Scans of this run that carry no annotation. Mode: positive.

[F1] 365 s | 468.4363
<pre>
368.3517(999)
311.2945(536)
328.3286(264)
369.3528(257)
468.4359(243)
184.1667(164)
412.3682(79)
102.0931(67)
312.2841(62)
208.1428(56)
311.2118(55)
329.3019(55)
313.3328(53)
85.0262(49)
227.1908(49)
293.1779(48)
323.1800(48)
123.1167(46)
255.2344(46)
429.2124(44)
84.1060(42)
253.1207(42)
280.2701(42)
465.3740(39)
370.3293(37)
394.3557(35)
369.7700(33)
312.7532(32)
368.2183(26)
</pre>

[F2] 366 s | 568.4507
<pre>
368.3525(999)
311.2921(419)
369.3539(261)
102.0915(149)
394.3607(147)
328.3146(97)
313.0959(81)
288.1838(73)
312.2993(70)
494.9250(62)
123.1167(58)
423.3022(55)
84.0827(53)
314.1683(53)
371.1932(53)
329.3280(52)
229.1549(50)
274.2311(50)
225.1394(49)
299.1173(49)
552.4174(49)
286.1914(47)
336.3518(47)
370.3615(47)
386.2140(47)
189.0776(45)
247.1027(45)
338.1545(44)
283.2659(42)
284.1785(42)
566.4683(42)
340.0912(40)
424.2090(40)
198.1322(39)
396.3637(39)
260.1766(37)
</pre>

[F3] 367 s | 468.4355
<pre>
368.3492(999)
311.2942(734)
468.4421(309)
369.3508(268)
328.3183(191)
312.2929(108)
310.3146(85)
394.3734(64)
412.3847(63)
103.0921(60)
329.3205(60)
370.3637(58)
328.2297(54)
236.8015(50)
85.0673(46)
145.1018(46)
313.2986(46)
97.0986(43)
102.0954(37)
184.1694(34)
83.0862(33)
208.9895(33)
111.0848(31)
333.1792(30)
393.2350(28)
413.4079(28)
465.1535(27)
369.2033(20)
</pre>

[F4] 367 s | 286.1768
<pre>
286.1786(999)
186.0558(690)
175.0602(492)
188.0674(226)
146.0594(155)
202.0873(134)
189.0768(98)
187.0582(75)
261.1334(56)
176.0575(53)
169.0912(52)
144.0381(49)
154.0657(49)
159.0662(46)
201.0677(46)
228.1426(40)
115.0563(37)
129.0710(36)
170.0956(33)
190.0779(33)
284.3072(33)
283.2227(32)
107.0511(30)
198.0871(30)
185.0758(27)
</pre>

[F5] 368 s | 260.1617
<pre>
260.1636(999)
175.0620(499)
188.0696(147)
186.0578(117)
147.0663(114)
162.0464(69)
202.0813(65)
198.9583(60)
158.0629(54)
253.9425(52)
233.1765(45)
95.0868(41)
258.1446(41)
184.0767(35)
</pre>

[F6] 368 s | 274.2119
<pre>
274.2140(999)
258.1848(412)
272.1984(307)
259.1927(213)
159.0687(159)
188.0708(116)
175.0593(114)
244.1605(101)
172.0773(84)
230.1566(80)
260.1929(77)
186.0570(71)
176.0575(60)
266.2881(60)
173.0763(58)
189.0774(56)
202.0813(56)
245.1823(56)
160.0807(54)
262.2263(54)
178.0506(52)
243.1604(49)
176.1252(47)
179.9609(43)
241.1370(41)
</pre>

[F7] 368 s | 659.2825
<pre>
323.1811(999)
267.1204(587)
659.2817(332)
163.1100(255)
527.2956(193)
268.1267(121)
415.1732(121)
219.1749(116)
226.2116(111)
143.0895(103)
436.2394(95)
149.0284(88)
108.0492(85)
324.1888(85)
285.1246(82)
433.2225(82)
159.0823(80)
325.1766(75)
376.7643(75)
416.1701(70)
304.2343(67)
441.2193(67)
177.1078(64)
107.0643(62)
456.2607(62)
474.2571(62)
260.1706(59)
302.1400(59)
213.2218(57)
311.2999(57)
528.2915(57)
639.4169(57)
472.2326(54)
289.0125(51)
375.9359(49)
456.1245(49)
</pre>

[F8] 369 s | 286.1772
<pre>
286.1807(999)
175.0622(620)
188.0668(257)
186.0570(204)
146.0562(102)
187.0609(67)
147.0649(57)
200.0747(50)
202.0831(50)
176.0654(47)
158.0629(44)
162.0545(44)
189.0680(40)
214.0789(40)
131.0701(39)
155.0721(39)
199.0572(37)
163.1518(36)
184.0783(36)
173.0763(35)
132.0717(34)
198.0781(30)
154.0974(29)
159.0742(29)
201.1038(29)
174.0588(27)
258.1957(26)
241.1469(24)
</pre>

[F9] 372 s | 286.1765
<pre>
286.1785(999)
186.0550(903)
175.0584(744)
187.0566(193)
188.0620(155)
146.0575(122)
200.0628(110)
172.0785(101)
147.0690(83)
198.0907(83)
176.0648(69)
128.0664(64)
212.1248(60)
230.1205(58)
284.3177(57)
201.0708(55)
189.0703(52)
174.0522(45)
75.0469(43)
202.0839(43)
204.1006(43)
199.0861(38)
243.2199(36)
189.2000(34)
183.0694(33)
184.0626(33)
</pre>

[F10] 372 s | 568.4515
<pre>
368.3513(999)
311.2894(274)
369.3483(272)
123.1165(175)
568.4550(133)
395.3612(127)
286.1768(121)
325.2077(109)
390.1819(75)
313.2984(72)
281.1880(70)
81.0767(67)
95.0868(67)
354.1148(67)
102.0939(64)
451.4127(64)
328.3487(62)
103.0920(58)
296.1865(58)
313.1743(58)
370.3723(58)
424.2083(58)
447.2512(54)
566.4218(54)
283.2654(50)
300.1046(50)
312.2851(48)
394.4112(48)
478.2351(44)
225.1486(42)
286.2556(42)
369.1813(42)
475.3819(42)
491.8659(42)
256.1513(38)
329.0909(36)
</pre>

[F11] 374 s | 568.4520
<pre>
368.3509(999)
311.2932(309)
369.3499(205)
102.0920(185)
328.3157(94)
394.3678(88)
312.2988(78)
284.1563(73)
326.1768(60)
551.3528(55)
547.3191(53)
566.3757(53)
103.0919(51)
260.1656(51)
325.2106(50)
507.3374(50)
309.3281(46)
355.3510(41)
409.2833(41)
552.3111(40)
323.1333(38)
411.2070(36)
435.2807(36)
479.2708(36)
538.2901(36)
219.2104(35)
233.1567(35)
432.2274(35)
463.2713(33)
258.1852(31)
277.0029(31)
</pre>

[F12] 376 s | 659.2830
<pre>
659.2833(999)
412.3076(160)
392.1619(133)
391.1653(103)
422.2683(97)
279.1508(94)
288.2007(94)
274.0306(87)
261.1543(81)
337.0185(78)
246.1717(69)
583.2482(69)
313.1975(63)
616.3711(63)
394.0829(60)
301.0114(57)
</pre>

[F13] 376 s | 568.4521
<pre>
368.3531(999)
311.2920(810)
123.1158(341)
568.4591(193)
143.0897(167)
494.8967(167)
369.3578(149)
128.1027(142)
394.3694(142)
102.0879(131)
175.1455(127)
256.1372(116)
346.1720(109)
423.2119(94)
325.2115(91)
329.3165(91)
198.0964(87)
212.1159(80)
248.2563(80)
456.4110(76)
173.1352(73)
288.1790(73)
294.1830(73)
313.2088(73)
321.1436(73)
385.9761(73)
395.3541(47)
</pre>

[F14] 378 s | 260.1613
<pre>
260.1637(999)
175.0644(353)
130.0670(223)
186.0542(211)
188.0735(160)
147.0785(149)
146.0556(133)
189.0742(117)
187.0584(88)
119.0559(83)
162.0519(65)
163.1438(61)
217.0645(61)
246.1417(61)
148.0652(43)
</pre>

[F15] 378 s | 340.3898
<pre>
340.3900(999)
240.2275(95)
191.1077(69)
212.0601(62)
289.2837(60)
79.0523(58)
81.0653(58)
175.1033(55)
107.0908(44)
324.3499(36)
</pre>

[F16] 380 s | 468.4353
<pre>
368.3505(999)
311.2911(625)
468.4386(307)
369.3542(171)
328.3174(156)
102.0914(101)
312.2970(88)
180.0548(42)
314.3033(40)
128.1052(39)
137.0921(39)
211.0770(39)
288.2001(39)
103.0920(34)
267.2874(34)
333.1790(34)
412.3890(34)
466.3149(34)
450.4246(33)
184.1701(32)
286.1801(32)
95.0992(30)
370.4438(29)
81.0652(28)
123.1165(28)
413.0707(28)
381.2189(27)
313.2871(26)
395.3283(26)
465.3326(25)
370.3456(23)
451.3721(22)
</pre>

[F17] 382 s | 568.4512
<pre>
368.3550(999)
311.2920(351)
369.3605(331)
288.1893(135)
123.1165(132)
369.1935(117)
344.2173(103)
423.2898(103)
532.4209(103)
340.1024(100)
394.3683(100)
452.3883(100)
102.0885(97)
370.3457(94)
331.3201(85)
350.1557(85)
551.3384(82)
241.1468(76)
298.2854(76)
307.1797(76)
270.1714(73)
312.2905(73)
313.2361(67)
211.0863(64)
286.1694(64)
348.1310(64)
451.4263(64)
548.4834(64)
151.1131(62)
301.2099(62)
354.3308(62)
147.1203(56)
351.0986(56)
</pre>

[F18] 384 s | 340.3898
<pre>
340.3928(999)
331.1801(60)
173.1601(49)
99.0426(45)
240.2568(42)
175.1115(37)
295.2001(33)
186.0482(31)
176.0659(29)
282.2901(29)
93.0653(26)
278.2990(26)
</pre>

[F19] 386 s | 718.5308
<pre>
577.5154(999)
575.5027(766)
576.5048(250)
578.5266(248)
265.2474(146)
579.5250(137)
280.2625(119)
239.2361(107)
339.2849(85)
311.2826(79)
219.2170(75)
580.5408(74)
247.2458(72)
314.2693(67)
237.2419(62)
423.3027(62)
95.0838(60)
166.0875(60)
85.0907(57)
221.1778(57)
109.1051(54)
267.2769(54)
340.2904(54)
149.1294(52)
281.2664(52)
81.0594(50)
309.2969(50)
321.2800(50)
161.1388(49)
283.2868(49)
308.3090(49)
347.2632(49)
407.2744(49)
193.1836(47)
282.2735(47)
716.1169(47)
</pre>

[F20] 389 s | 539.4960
<pre>
496.2899(999)
265.2533(691)
247.2419(424)
266.2506(407)
257.2536(352)
497.2965(349)
195.1744(209)
191.1714(202)
283.2654(202)
177.1586(198)
498.2943(178)
149.1311(175)
239.2269(168)
163.1461(133)
258.2469(133)
409.2483(130)
111.1070(127)
115.0767(127)
260.1659(127)
121.1022(123)
109.0985(120)
309.1939(120)
227.2000(110)
268.2784(110)
514.3103(110)
85.1025(106)
112.0931(106)
151.1470(103)
159.0822(103)
372.2126(103)
464.2738(103)
125.0976(99)
173.1517(99)
182.1650(99)
259.2517(99)
83.0919(96)
</pre>

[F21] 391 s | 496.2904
<pre>
496.2967(999)
397.3787(121)
312.7456(92)
145.1016(82)
146.0552(75)
234.1993(73)
341.3023(73)
161.1306(68)
325.1762(63)
358.3011(63)
409.3092(63)
184.1749(61)
260.1657(61)
221.1115(58)
329.3302(58)
335.2764(58)
493.5307(58)
494.7820(53)
213.1843(51)
233.1567(51)
494.3426(51)
269.1089(49)
276.1549(49)
</pre>

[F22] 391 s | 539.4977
<pre>
496.2891(999)
265.2478(406)
247.2434(373)
497.3001(275)
257.2450(218)
537.3718(139)
149.1399(125)
87.0419(109)
237.0858(109)
79.0521(103)
266.2567(98)
409.2577(93)
83.0813(90)
191.1689(90)
209.1967(90)
498.2967(90)
162.1030(87)
237.1545(84)
98.1060(82)
137.1294(82)
163.1394(79)
178.1695(79)
283.0829(79)
207.1962(76)
227.0845(76)
231.2142(76)
515.5831(76)
109.0984(73)
509.2633(71)
195.1731(68)
244.1352(68)
285.2642(68)
95.0867(65)
135.1141(65)
165.1687(65)
514.3102(65)
</pre>

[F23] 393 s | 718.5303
<pre>
577.5132(999)
575.5055(763)
578.5203(267)
579.5278(246)
576.5016(215)
282.2807(183)
97.0984(128)
339.2832(98)
308.2925(83)
95.0892(69)
191.2128(69)
112.1215(67)
149.1311(65)
93.0651(62)
313.2776(62)
137.1293(58)
111.0778(56)
237.2107(56)
311.2606(56)
123.1195(53)
266.2460(53)
314.2724(53)
433.2482(53)
109.1011(51)
229.1252(51)
284.2816(51)
249.2608(49)
121.1020(47)
280.2617(47)
295.2543(47)
360.3065(44)
378.2373(44)
631.0938(44)
716.4061(44)
281.2625(42)
283.1685(42)
</pre>

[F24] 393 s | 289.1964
<pre>
175.0636(999)
289.1967(861)
287.1855(831)
188.0685(694)
186.0538(510)
286.1806(467)
187.0585(270)
147.0647(197)
144.0745(189)
159.0652(159)
176.0690(150)
77.0308(146)
104.0519(146)
232.1649(137)
162.0623(133)
253.0184(129)
189.0699(124)
146.0595(116)
163.0619(111)
190.0775(111)
200.0563(111)
172.1075(99)
183.0605(90)
273.2073(86)
286.6934(56)
</pre>

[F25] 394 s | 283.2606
<pre>
226.0973(999)
186.0552(511)
120.0574(152)
227.1008(147)
198.0931(121)
107.0512(88)
180.0740(88)
183.0645(82)
184.0682(77)
197.0802(75)
83.0862(71)
91.0535(66)
135.1187(66)
149.1297(64)
111.0849(62)
143.0668(62)
121.1023(60)
154.0580(57)
93.0716(55)
238.0941(55)
81.0711(53)
281.2098(53)
119.0907(51)
205.1922(51)
95.0869(49)
145.0973(49)
175.0655(49)
194.0976(49)
208.0876(49)
106.0648(48)
163.1188(48)
266.1424(48)
202.0956(46)
141.0611(42)
158.0631(42)
176.0661(39)
</pre>

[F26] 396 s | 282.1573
<pre>
226.0974(999)
282.1580(412)
227.1031(339)
183.0669(114)
83.0864(82)
182.0797(75)
107.0512(72)
116.0707(69)
160.0732(60)
186.0528(60)
199.1142(55)
120.0597(52)
121.0956(52)
136.0796(52)
117.0410(51)
184.0701(51)
173.0768(48)
81.0712(46)
123.0887(46)
135.0777(45)
151.1528(45)
224.1176(45)
122.1007(44)
175.0615(44)
186.1880(44)
154.0583(42)
228.1048(42)
183.1564(40)
92.0538(39)
163.1247(39)
181.1605(37)
206.1067(37)
179.0818(36)
205.0922(36)
208.1156(36)
240.1588(36)
</pre>

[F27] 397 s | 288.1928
<pre>
288.1960(999)
286.1805(916)
175.0630(643)
186.0542(539)
188.0683(134)
176.0644(120)
146.0569(110)
200.0696(73)
184.0664(65)
147.0642(64)
172.0760(59)
159.0747(47)
192.0786(47)
187.0563(46)
286.3175(42)
284.8540(41)
174.0560(38)
214.0889(35)
190.0785(34)
272.2039(31)
83.0806(30)
158.0634(28)
177.0235(26)
189.0780(25)
182.0969(24)
148.0500(23)
161.0747(22)
212.1070(22)
270.1933(21)
284.7116(13)
</pre>

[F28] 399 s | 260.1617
<pre>
260.1634(999)
175.0614(649)
146.0587(131)
188.0630(122)
147.0654(106)
186.0541(79)
159.0708(68)
176.0598(61)
258.1465(60)
132.0499(45)
160.0809(45)
197.0750(41)
189.0689(33)
130.0652(28)
214.1631(27)
133.0553(26)
184.0716(26)
</pre>

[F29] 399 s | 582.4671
<pre>
368.3475(999)
311.2916(361)
369.3535(313)
123.1168(221)
286.1807(147)
394.3740(129)
195.0935(125)
397.9517(111)
450.4255(111)
535.7806(103)
348.1316(100)
312.2845(92)
363.1323(92)
364.2750(92)
327.2378(88)
328.3341(88)
311.1591(85)
102.0916(81)
565.4373(81)
135.1219(77)
175.0865(77)
567.3638(77)
363.2659(74)
382.3655(74)
471.3195(74)
542.2475(74)
125.0907(70)
276.1768(70)
297.1862(70)
</pre>

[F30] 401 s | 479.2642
<pre>
479.2649(999)
404.0655(110)
462.3536(104)
206.1611(83)
302.1845(73)
147.1205(68)
213.1382(68)
477.3392(68)
439.3071(65)
391.1903(63)
136.1239(60)
370.6897(52)
405.2964(52)
459.2750(50)
</pre>

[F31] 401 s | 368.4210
<pre>
368.4235(999)
366.4052(110)
228.0851(90)
209.1924(81)
165.0872(64)
83.0862(58)
</pre>

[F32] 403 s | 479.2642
<pre>
479.2626(999)
382.3904(93)
407.1981(76)
375.1828(73)
223.0878(65)
397.3161(62)
311.2827(59)
364.1654(59)
402.2355(59)
476.4051(59)
311.1140(56)
</pre>

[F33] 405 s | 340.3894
<pre>
340.3930(999)
159.0664(118)
205.1922(86)
211.1422(75)
254.1560(66)
</pre>

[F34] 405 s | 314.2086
<pre>
175.0611(999)
146.0632(447)
189.0783(370)
186.0572(347)
188.0636(311)
117.0752(306)
149.1297(212)
147.0664(206)
161.0744(206)
162.0466(188)
198.0783(176)
216.0983(176)
174.0552(170)
130.0651(165)
296.3405(165)
184.0715(159)
312.2393(147)
200.0659(135)
212.0736(129)
199.1293(123)
192.0781(112)
</pre>

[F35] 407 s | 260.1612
<pre>
260.1632(999)
175.0653(387)
147.0691(217)
188.0698(189)
176.0667(171)
186.0595(121)
258.1482(95)
158.0617(85)
177.0656(52)
233.8878(49)
130.0609(43)
180.0893(39)
202.0947(39)
189.1039(37)
190.1081(36)
240.2868(31)
159.0684(30)
162.0547(30)
174.0590(28)
146.0654(27)
</pre>

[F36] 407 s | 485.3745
<pre>
485.3814(999)
281.8195(110)
259.1863(98)
402.2354(95)
371.2914(83)
483.3258(83)
124.1159(74)
189.0163(74)
284.1677(70)
221.2352(67)
429.3288(67)
</pre>

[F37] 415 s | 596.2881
<pre>
596.2957(999)
309.1158(81)
497.2714(77)
296.1978(65)
339.2979(63)
204.1252(61)
340.2772(61)
451.2372(59)
307.2471(57)
317.1465(57)
177.1127(55)
247.2328(53)
257.2443(53)
354.2831(53)
382.3776(53)
180.1064(51)
188.0884(51)
284.1676(51)
560.5970(51)
333.1794(49)
555.4579(47)
258.1754(45)
70.0693(43)
539.3417(43)
84.0826(41)
313.2689(41)
326.3617(41)
286.2236(39)
298.2087(39)
404.2448(39)
594.4289(39)
396.4016(35)
</pre>

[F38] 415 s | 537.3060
<pre>
537.3111(999)
260.1530(75)
497.2814(62)
239.1813(56)
258.1514(56)
218.0892(52)
279.1612(52)
286.1913(50)
308.2535(48)
203.0793(46)
462.2439(46)
261.1644(42)
215.1435(40)
303.1825(40)
248.2461(39)
340.3262(39)
478.4029(39)
535.4319(39)
246.1715(37)
496.3721(37)
534.3751(33)
</pre>

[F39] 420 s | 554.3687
<pre>
554.3672(999)
184.1579(133)
198.1411(130)
144.0748(114)
552.3378(114)
166.0960(111)
551.3193(111)
229.1548(103)
147.1127(99)
257.1114(99)
274.8329(88)
272.8254(84)
295.1456(80)
550.6276(76)
551.6301(76)
255.2139(72)
552.6360(53)
</pre>

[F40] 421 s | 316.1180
<pre>
314.2152(999)
260.0592(992)
316.1202(498)
262.0538(414)
154.0163(155)
186.0626(137)
175.0695(131)
147.0668(124)
188.0733(124)
286.2137(117)
300.2357(113)
261.0609(104)
301.2392(100)
238.1122(86)
130.0800(84)
146.0610(84)
158.0154(84)
225.0965(77)
163.0710(75)
231.0506(75)
114.0062(73)
176.0700(73)
197.0836(73)
199.0939(73)
212.1071(71)
105.0688(69)
202.0863(69)
268.2169(69)
148.1122(66)
246.1823(66)
155.0092(64)
161.0424(58)
79.0582(55)
254.1161(55)
103.0472(53)
118.0707(53)
</pre>

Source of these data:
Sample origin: Pseudomonas aeruginosa
Instrument: microTOF LC
Genotype: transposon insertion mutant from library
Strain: PA14
Extract: ethyl acetate/methanol
Dataset: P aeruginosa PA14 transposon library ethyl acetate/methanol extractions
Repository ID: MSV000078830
